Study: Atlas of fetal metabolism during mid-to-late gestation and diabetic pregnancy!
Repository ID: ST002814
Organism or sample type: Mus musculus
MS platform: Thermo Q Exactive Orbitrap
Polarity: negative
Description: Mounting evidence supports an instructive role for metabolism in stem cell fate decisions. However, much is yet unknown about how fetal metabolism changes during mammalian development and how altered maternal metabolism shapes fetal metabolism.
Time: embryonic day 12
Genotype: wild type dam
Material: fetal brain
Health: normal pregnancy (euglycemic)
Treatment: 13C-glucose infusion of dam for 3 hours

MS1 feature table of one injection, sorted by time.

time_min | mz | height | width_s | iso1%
19.43 | 498.7351 | 1.4e4 | 38 | -
19.43 | 650.5945 | 1.4e4 | 17 | -
19.48 | 182.8986 | 8.4e4 | 62 | -
19.48 | 674.6391 | 3.1e4 | 55 | -
19.48 | 184.9510 | 2.7e4 | 45 | -
19.48 | 94.9759 | 1.5e4 | 212 | -
19.54 | 636.6838 | 4.5e4 | 55 | -
19.54 | 116.9484 | 1.8e4 | 31 | -
19.54 | 117.9532 | 1.7e4 | 24 | -
19.54 | 118.0075 | 1.5e4 | 206 | -
19.54 | 596.7101 | 1.3e4 | 27 | -
19.60 | 182.9455 | 2.2e4 | 127 | -
19.60 | 396.7943 | 1.8e4 | 48 | -
19.65 | 182.9383 | 6.0e4 | 38 | -
19.65 | 336.8077 | 2.0e4 | 34 | -
19.65 | 294.8505 | 1.9e4 | 41 | -
19.65 | 470.7598 | 1.5e4 | 38 | -
19.65 | 496.7532 | 1.3e4 | 41 | -
19.71 | 184.9515 | 2.3e4 | 83 | -
19.71 | 370.8036 | 2.0e4 | 44 | -
19.71 | 161.9432 | 1.5e4 | 30 | -
19.71 | 365.9654 | 1.4e4 | 45 | -
19.71 | 190.8906 | 1.3e4 | 52 | -
19.71 | 256.8948 | 1.3e4 | 37 | -
19.77 | 182.8957 | 6.3e4 | 24 | -
19.77 | 254.8619 | 3.9e4 | 83 | -
19.77 | 376.7982 | 2.1e4 | 41 | -
19.77 | 266.8920 | 1.6e4 | 34 | -
19.77 | 272.8368 | 1.4e4 | 41 | -
19.77 | 392.7732 | 1.4e4 | 30 | -
19.82 | 184.9684 | 1.6e4 | 20 | -
19.88 | 105.9344 | 3.1e4 | 14 | -
19.88 | 360.8241 | 2.8e4 | 34 | -
19.88 | 442.7676 | 1.7e4 | 24 | -
19.88 | 103.9974 | 1.5e4 | 215 | -
19.88 | 324.8551 | 1.4e4 | 55 | -
19.88 | 426.8071 | 1.3e4 | 31 | -
19.88 | 354.8295 | 1.2e4 | 27 | -
19.93 | 210.9250 | 5.5e4 | 42 | -
19.93 | 278.8767 | 3.0e4 | 31 | -
